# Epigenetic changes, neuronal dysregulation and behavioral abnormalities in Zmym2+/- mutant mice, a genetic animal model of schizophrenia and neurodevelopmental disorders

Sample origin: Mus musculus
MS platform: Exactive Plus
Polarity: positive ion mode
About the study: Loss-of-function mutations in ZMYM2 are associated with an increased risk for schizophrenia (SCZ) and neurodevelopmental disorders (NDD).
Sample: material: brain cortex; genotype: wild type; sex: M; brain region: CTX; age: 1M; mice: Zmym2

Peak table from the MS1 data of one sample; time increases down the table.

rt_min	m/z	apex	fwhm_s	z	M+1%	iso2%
9.16	778.566	3.3e5	4	-	-	-
9.16	404.236	2.2e5	3	-	-	-
9.16	364.256	2.1e5	11	-	-	-
9.16	749.531	2.1e5	4	-	-	-
9.16	874.487	1.7e5	3	-	-	-
9.16	728.553	1.5e5	2	-	-	-
9.16	617.513	1.4e5	1	-	-	-
9.16	757.556	1.4e5	4	-	-	-
9.16	256.263	1.2e5	4	-	-	-
9.16	610.540	6.5e5	4	-	-	-
9.16	812.522	6.0e5	6	1	63	-
9.16	816.547	4.8e5	4	-	-	-
9.16	614.549	1.8e5	2	-	-	-
9.16	859.527	1.6e5	3	-	-	-
9.16	451.361	1.3e5	3	-	-	-
9.16	470.384	1.3e5	3	-	-	-
9.16	733.557	3.2e5	5	-	-	-
9.16	864.573	2.7e5	4	-	-	-
9.16	919.568	2.1e5	3	-	-	-
9.16	615.496	1.7e5	3	-	-	-
9.16	818.604	1.6e5	2	-	-	-
9.16	288.281	9.7e4	2	-	-	-
9.17	900.570	2.7e5	4	1	48	-
9.17	893.560	2.6e5	3	-	-	-
9.17	716.604	2.1e5	3	-	-	-
9.17	353.266	1.9e5	4	-	-	-
9.17	804.093	1.6e5	2	-	-	-
9.17	251.047	1.4e5	1	-	-	-
9.17	252.046	1.1e5	2	-	-	-
9.17	297.279	9.5e4	2	-	-	-
9.17	442.389	8.4e4	3	-	-	-
9.17	757.639	4.1e5	4	1	34	-
9.17	844.583	3.3e5	3	1	76	-
9.17	756.552	3.1e5	3	-	-	-
9.17	442.301	1.4e5	3	-	-	-
9.17	804.550	1.3e5	2	-	-	-
9.17	799.602	1.3e5	2	-	-	-
9.17	394.295	1.2e5	2	-	-	-
9.17	542.442	8.9e4	3	-	-	-
9.18	881.560	3.0e5	3	-	-	-
9.18	588.532	2.7e5	3	-	-	-
9.18	735.618	2.4e5	4	-	-	-
9.18	743.575	2.1e5	7	-	-	-
9.18	359.315	2.0e5	5	-	-	-
9.18	447.347	1.9e5	4	-	-	-
9.18	433.331	1.6e5	3	-	-	-
9.18	637.305	1.6e5	3	-	-	-
9.18	434.275	1.3e5	4	-	-	-
9.18	245.132	1.2e5	5	-	-	-
9.18	282.279	1.2e5	2	-	-	-
9.18	399.347	1.0e5	3	-	-	-
9.18	624.623	9.7e4	2	-	-	-
9.18	470.420	9.5e4	3	-	-	-
9.18	906.605	9.3e4	2	-	-	-
9.18	314.277	8.0e4	3	-	-	-
9.18	732.554	6.5e5	5	-	-	-
9.18	811.525	2.9e5	1	-	-	-
9.18	880.506	1.8e5	3	-	-	-
9.18	867.542	1.4e5	2	-	-	-
9.18	605.475	1.4e5	2	-	-	-
9.18	824.555	1.3e5	2	-	-	-
9.18	383.315	1.2e5	3	-	-	-
9.18	554.479	1.2e5	3	-	-	-
9.18	283.263	1.2e5	2	-	-	-
9.18	290.296	9.7e4	3	-	-	-
9.18	369.384	9.0e4	2	-	-	-
9.18	327.289	8.5e4	2	-	-	-
9.19	739.573	6.0e5	2	1	51	-
9.19	684.556	4.6e5	3	-	-	-
9.19	798.543	2.8e5	4	1	77	-
9.19	714.588	2.2e5	2	-	-	-
9.19	498.415	1.5e5	4	-	-	-
9.19	629.550	1.5e5	1	-	-	-
9.19	738.622	1.4e5	1	-	-	-
9.19	385.235	1.4e5	3	-	-	-
9.19	428.373	1.3e5	2	-	-	-
9.19	943.575	1.3e5	2	-	-	-
9.19	358.368	1.3e5	4	-	-	-
9.19	596.609	5.1e5	3	1	42	-
9.19	580.566	3.5e5	2	1	53	-
9.19	685.559	3.3e5	2	-	-	-
9.19	858.525	2.8e5	5	-	-	-
9.19	623.620	2.4e5	3	-	-	-
9.19	797.628	1.9e5	2	-	-	-
9.19	817.553	1.8e5	4	-	-	-
9.19	700.571	1.7e5	2	-	-	-
9.19	788.552	1.3e5	1	-	-	-
9.19	736.620	1.0e5	1	-	-	-
9.20	689.511	1.9e5	2	-	-	-
9.20	512.431	1.6e5	2	-	-	-
9.20	381.298	1.5e5	4	-	-	-
9.20	376.342	1.1e5	4	-	-	-
9.20	343.211	1.0e5	2	-	-	-
9.20	300.289	8.7e4	2	-	-	-
9.20	605.550	4.3e5	4	-	-	-
9.20	825.619	3.4e5	3	-	-	-
9.20	863.634	2.5e5	3	-	-	-
9.20	588.553	1.9e5	2	-	-	-
9.20	369.351	1.7e5	5	-	-	-
9.20	602.548	1.5e5	2	-	-	-
9.20	310.237	1.4e5	4	-	-	-
9.20	456.405	1.1e5	2	-	-	-
9.20	388.254	1.1e5	3	-	-	-
9.20	402.358	1.1e5	4	-	-	-
9.20	540.463	9.6e4	1	-	-	-
9.20	532.440	8.4e4	3	-	-	-
9.20	383.351	7.6e4	3	-	-	-
9.20	569.433	3.6e5	2	1	58	-
9.20	589.531	2.9e5	2	-	-	-
9.20	526.447	1.1e5	3	-	-	-
9.21	419.352	7.1e5	6	1	32	-
9.21	531.478	5.8e5	5	-	-	-
9.21	834.524	3.5e5	2	-	-	-
9.21	829.680	3.1e5	2	1	54	-
9.21	777.086	1.9e5	1	-	-	-
9.21	284.295	1.5e5	2	-	-	-
9.21	828.505	1.4e5	1	-	-	-
9.21	421.321	1.4e5	4	-	-	-
9.21	230.248	1.1e5	2	-	-	-
9.21	798.094	3.3e5	1	-	-	-
9.21	766.572	2.8e5	3	1	54	-
9.21	809.083	2.2e5	1	-	-	-
9.22	598.541	1.5e5	3	-	-	-
9.22	329.159	1.3e5	4	-	-	-
9.22	255.232	1.2e5	4	-	-	-
9.22	299.258	9.7e4	3	-	-	-
9.22	852.569	5.8e5	5	-	-	-
9.23	821.656	3.9e5	4	-	-	-
9.23	782.073	3.5e5	3	-	-	-
9.23	824.660	3.1e5	4	-	-	-
9.23	564.527	2.2e5	3	-	-	-
9.23	532.481	2.2e5	2	-	-	-
9.23	400.777	3.4e5	5	-	-	-
9.24	775.096	5.1e5	4	-	-	-
9.24	772.573	5.1e5	4	-	-	-
9.24	798.592	4.3e5	8	-	-	-
9.24	763.697	5.1e5	5	-	-	-
9.24	742.535	2.5e5	4	-	-	-
9.24	548.481	2.0e5	2	-	-	-
9.25	848.615	2.3e5	3	-	-	-
9.25	871.564	2.3e5	2	-	-	-
9.25	884.541	1.7e5	2	-	-	-
9.26	701.411	3.3e5	3	-	-	-
9.26	853.571	2.7e5	6	-	-	-
9.26	732.553	1.9e5	5	-	-	-
9.27	870.562	6.6e5	5	-	-	-
9.27	714.587	2.4e5	6	-	-	-
9.27	358.368	1.6e5	4	-	-	-
9.27	736.541	3.0e5	5	-	-	-
9.27	796.521	2.9e5	2	-	-	-
9.27	674.572	2.1e5	2	-	-	-
9.27	858.526	2.1e5	2	-	-	-
9.27	288.298	1.4e5	6	-	-	-
9.27	589.531	1.4e5	5	-	-	-
9.27	524.587	1.2e5	6	-	-	-
9.27	498.415	1.1e5	4	-	-	-
9.28	804.631	5.5e5	3	1	60	-
9.28	939.821	4.9e5	3	1	59	-
9.28	782.650	4.7e5	3	1	78	-
9.28	846.643	3.0e5	3	1	62	-
9.28	327.078	1.8e5	5	-	-	-
9.28	610.542	1.3e5	2	-	-	-
9.28	284.295	1.3e5	1	-	-	-
9.28	532.481	1.2e5	2	-	-	-
9.28	449.154	1.1e5	2	-	-	-
9.28	665.508	6.3e5	2	1	53	-
9.28	816.550	6.0e5	3	1	40	-
9.28	708.511	3.8e5	2	-	-	-
9.28	858.598	3.1e5	3	1	48	-
9.28	808.625	3.1e5	2	-	-	-
9.28	381.298	1.5e5	2	-	-	-
9.28	548.481	1.4e5	3	-	-	-
9.28	787.643	1.4e5	1	-	-	-
9.28	700.571	1.6e5	2	-	-	-
9.28	369.351	1.4e5	5	-	-	-
9.28	526.448	1.1e5	2	-	-	-
9.28	245.132	7.5e4	2	-	-	-
9.29	484.399	1.3e5	6	-	-	-
9.30	820.522	7.0e5	4	1	55	-
9.30	636.556	3.7e5	4	1	53	-
9.30	341.305	2.4e5	4	-	-	-
9.30	822.657	2.3e5	5	-	-	-
9.30	716.602	1.8e5	2	-	-	-
9.30	425.363	1.5e5	4	-	-	-
9.30	802.620	1.5e5	2	-	-	-
9.30	607.469	1.5e5	3	-	-	-
9.30	682.561	7.9e4	2	-	-	-
9.30	600.556	6.1e5	3	1	34	-
9.30	777.622	5.9e5	3	-	-	-
9.30	795.533	4.0e5	2	2	122	-
9.30	815.513	3.7e5	3	-	-	-
9.30	592.499	3.3e5	4	-	-	-
9.30	635.539	3.3e5	3	-	-	-
9.30	756.634	1.8e5	1	-	-	-
9.30	730.617	1.7e5	5	-	-	-
9.30	924.270	1.5e5	2	-	-	-
9.30	339.289	1.4e5	5	-	-	-
9.31	537.535	2.2e5	6	-	-	-
9.31	302.269	1.3e5	4	-	-	-
9.31	383.315	1.2e5	3	-	-	-
9.31	411.347	1.2e5	3	-	-	-
9.31	251.047	1.2e5	2	-	-	-
9.31	397.331	1.1e5	4	-	-	-
9.31	453.394	1.1e5	2	-	-	-
9.31	269.211	8.1e4	2	-	-	-
9.31	841.641	2.6e5	3	-	-	-
9.31	766.583	1.7e5	3	-	-	-
9.31	421.322	1.6e5	3	-	-	-
9.31	344.227	1.2e5	3	-	-	-
9.31	279.159	8.1e4	4	-	-	-
9.32	591.495	7.2e5	5	-	-	-
9.32	814.508	6.7e5	3	-	-	-
9.32	734.605	5.7e5	3	1	60	-
9.32	579.534	1.1e5	3	-	-	-
9.32	820.584	6.0e5	3	1	54	-
9.32	588.546	4.6e5	2	-	-	-
9.32	834.640	2.0e5	2	-	-	-
9.32	371.326	1.1e5	5	-	-	-
9.32	371.316	3.1e5	305	-	-	-
9.32	552.571	2.0e5	2	-	-	-
9.32	447.346	1.8e5	6	-	-	-
9.33	654.331	2.8e5	15	-	-	-
9.33	529.462	2.5e5	2	-	-	-
9.33	339.345	2.0e5	14	-	-	-
9.33	272.295	1.4e5	7	-	-	-
9.33	256.263	1.1e5	3	-	-	-
9.33	358.367	9.6e4	2	-	-	-
9.33	353.266	1.3e5	2	-	-	-
9.33	284.295	1.2e5	1	-	-	-
9.33	744.631	1.2e5	4	-	-	-
9.33	290.296	9.9e4	2	-	-	-
9.34	825.619	3.2e5	3	-	-	-
9.34	802.061	2.7e5	2	-	-	-
9.34	813.053	1.9e5	1	-	-	-
9.34	861.616	1.6e5	4	-	-	-
9.34	746.640	1.1e5	2	-	-	-
9.34	456.404	8.6e4	2	-	-	-
9.34	399.251	1.2e5	2	-	-	-
9.34	556.457	1.0e5	2	-	-	-
9.35	800.656	1.1e5	2	-	-	-
9.35	798.091	2.6e5	3	-	-	-
9.35	648.554	1.9e5	2	-	-	-
9.35	343.211	1.4e5	2	-	-	-
9.36	327.008	1.1e5	2	-	-	-
9.36	789.717	4.7e5	4	-	-	-
9.36	801.112	4.4e5	3	-	-	-
9.36	808.089	2.8e5	3	-	-	-
9.36	789.521	6.4e5	5	-	-	-
9.36	787.101	2.4e5	4	-	-	-
9.37	413.785	4.8e5	4	-	-	-
9.37	790.064	3.4e5	2	-	-	-
9.37	879.588	2.5e5	8	-	-	-
9.37	251.047	1.1e5	4	-	-	-
9.38	606.552	1.2e5	3	-	-	-
9.38	816.574	2.2e5	8	-	-	-
9.38	611.540	1.8e5	3	-	-	-
9.39	802.571	6.2e5	6	1	50	-
9.39	790.505	1.9e5	3	-	-	-
9.39	786.656	4.1e5	3	-	-	-
9.39	642.546	2.2e5	2	-	-	-
9.39	803.640	1.9e5	4	-	-	-
9.40	605.548	1.9e5	7	-	-	-
9.40	825.115	2.5e5	2	-	-	-
9.40	239.149	7.5e4	5	-	-	-
9.41	802.638	3.2e5	4	-	-	-
9.41	831.650	2.5e5	4	-	-	-
9.41	808.664	5.0e5	5	1	51	-
9.41	815.083	2.4e5	3	-	-	-
9.41	897.581	1.9e5	3	-	-	-
9.41	834.535	1.6e5	3	-	-	-
9.41	826.076	1.6e5	2	-	-	-
9.41	722.509	1.3e5	6	-	-	-
9.41	579.582	3.2e5	5	-	-	-
9.41	748.609	1.3e5	3	-	-	-
9.41	688.609	1.1e5	2	-	-	-
9.42	256.263	1.3e5	6	-	-	-
9.42	554.479	1.0e5	5	-	-	-
9.42	655.335	1.0e5	6	-	-	-
9.42	788.676	6.0e5	3	-	-	-
9.42	836.107	2.1e5	1	-	-	-
9.42	368.425	1.3e5	5	-	-	-
9.42	554.442	1.2e5	22	-	-	-
9.42	531.478	1.1e5	11	-	-	-
9.42	820.522	1.0e5	4	-	-	-
9.42	355.284	1.0e5	5	-	-	-
9.42	453.394	9.8e4	21	-	-	-
9.42	721.557	9.6e4	9	-	-	-
9.42	388.254	9.1e4	13	-	-	-
9.43	830.647	5.0e5	4	-	-	-
9.43	339.289	4.3e5	3	-	-	-
9.43	791.564	2.9e5	5	-	-	-
9.43	447.347	1.8e5	3	-	-	-
9.43	544.494	1.7e5	7	-	-	-
9.43	419.352	1.6e5	12	-	-	-
9.43	731.606	1.6e5	6	-	-	-
9.43	868.556	1.5e5	1	-	-	-
9.43	826.676	1.4e5	2	-	-	-
9.43	693.563	1.1e5	5	-	-	-
9.43	809.592	1.1e5	2	-	-	-
9.43	644.561	2.2e5	3	1	48	-
9.43	858.524	2.0e5	4	-	-	-
9.43	922.610	2.0e5	2	-	-	-
9.43	595.530	1.9e5	3	-	-	-
9.43	828.578	1.5e5	5	-	-	-
9.43	716.603	1.5e5	4	-	-	-
9.43	770.649	1.2e5	1	-	-	-
9.43	610.504	1.1e5	2	-	-	-
9.43	906.633	9.7e4	2	-	-	-
9.43	624.557	9.2e4	5	-	-	-
9.44	834.642	4.1e5	2	1	44	23
9.44	840.545	3.6e5	2	-	-	-
9.44	945.591	2.0e5	3	-	-	-
9.44	736.576	2.0e5	4	-	-	-
9.44	591.496	1.8e5	4	-	-	-
9.44	632.538	1.5e5	2	-	-	-
9.44	314.277	1.5e5	3	-	-	-
9.44	529.462	1.3e5	4	-	-	-
9.44	649.516	1.3e5	2	-	-	-
9.44	540.462	1.2e5	2	-	-	-
9.44	532.440	1.2e5	7	-	-	-
9.44	383.316	1.1e5	6	-	-	-
9.44	698.593	1.1e5	3	-	-	-
9.44	580.586	1.1e5	3	-	-	-
9.44	385.331	8.9e4	295	-	-	-
9.44	472.400	8.2e4	9	-	-	-
9.44	761.653	7.1e5	3	1	46	-
9.44	716.558	6.8e5	3	1	51	15
9.44	807.597	6.6e5	4	-	-	-
9.44	577.518	5.3e5	3	1	53	-
9.44	633.485	4.8e5	2	1	52	-
9.44	878.586	3.7e5	5	-	-	-
9.44	866.590	2.3e5	3	1	63	-
9.44	869.559	2.1e5	2	-	-	-
9.44	730.618	2.0e5	7	-	-	-
9.44	714.588	1.8e5	7	-	-	-
9.44	824.107	1.5e5	3	-	-	-
9.44	812.543	1.5e5	7	-	-	-
9.44	284.295	1.4e5	297	-	-	-
9.44	512.431	1.3e5	293	-	-	-
9.44	633.541	1.3e5	2	-	-	-
9.44	728.603	1.3e5	3	-	-	-
9.44	615.566	1.2e5	2	-	-	-
9.44	832.651	1.0e5	2	-	-	-
9.45	827.659	2.8e5	3	-	-	-
9.45	921.592	2.2e5	3	-	-	-
9.45	742.618	1.9e5	4	1	46	-
9.45	758.606	1.8e5	3	-	-	-
9.45	806.568	1.7e5	6	-	-	-
9.45	888.646	1.1e5	3	-	-	-
9.45	542.441	1.1e5	2	-	-	-
9.45	729.607	1.1e5	7	-	-	-
9.45	652.515	1.0e5	3	-	-	-
9.45	500.431	9.9e4	7	-	-	-
9.45	369.337	7.9e4	6	-	-	-
9.45	437.362	7.5e4	2	-	-	-
9.45	817.640	6.5e5	4	-	-	-
9.45	744.634	1.3e5	9	-	-	-
9.45	756.551	1.2e5	7	-	-	-
9.45	582.509	1.2e5	6	-	-	-
9.45	738.542	1.0e5	3	-	-	-
9.45	427.379	8.2e4	6	-	-	-
9.45	819.651	2.1e5	4	-	-	-
9.45	760.619	1.7e5	3	-	-	-
9.45	696.503	1.1e5	17	-	-	-
9.45	566.551	1.0e5	10	-	-	-
9.45	414.287	9.9e4	4	-	-	-
9.45	567.574	9.4e4	11	-	-	-
9.46	796.664	2.6e5	4	1	64	-
9.46	828.662	1.8e5	3	-	-	-
9.46	554.462	1.4e5	13	-	-	-
9.46	852.586	1.1e5	4	-	-	-
9.46	833.585	9.5e4	2	-	-	-
9.46	348.311	8.8e4	22	-	-	-
9.46	425.399	7.1e4	3	-	-	-
9.46	531.408	1.4e5	41	-	-	-
9.46	285.242	9.2e4	265	-	-	-
9.46	558.509	9.0e4	2	-	-	-
9.46	467.410	8.8e4	7	-	-	-
9.46	523.472	8.4e4	2	-	-	-
9.47	766.575	5.9e5	4	1	57	-
9.47	886.629	1.2e5	5	-	-	-
9.47	887.632	1.1e5	3	-	-	-
9.47	813.116	1.1e5	2	-	-	-
9.47	618.544	1.1e5	4	-	-	-
9.47	654.530	8.5e4	3	-	-	-
9.47	676.587	8.3e4	2	-	-	-
9.47	432.885	7.2e4	3	-	-	-
9.47	783.573	1.9e5	10	-	-	-
9.47	596.489	8.4e4	71	-	-	-
9.48	818.646	4.6e5	4	-	-	-
9.48	638.608	3.5e5	3	1	34	-
9.48	863.635	3.5e5	3	-	-	-
9.48	884.612	1.7e5	3	1	54	-
9.48	732.553	1.6e5	5	-	-	-
9.48	821.586	1.3e5	5	-	-	-
9.48	578.587	1.1e5	4	-	-	-
9.48	787.658	1.1e5	3	-	-	-
9.48	565.519	1.0e5	6	-	-	-
9.48	820.137	1.0e5	2	-	-	-
9.48	596.529	9.3e4	3	-	-	-
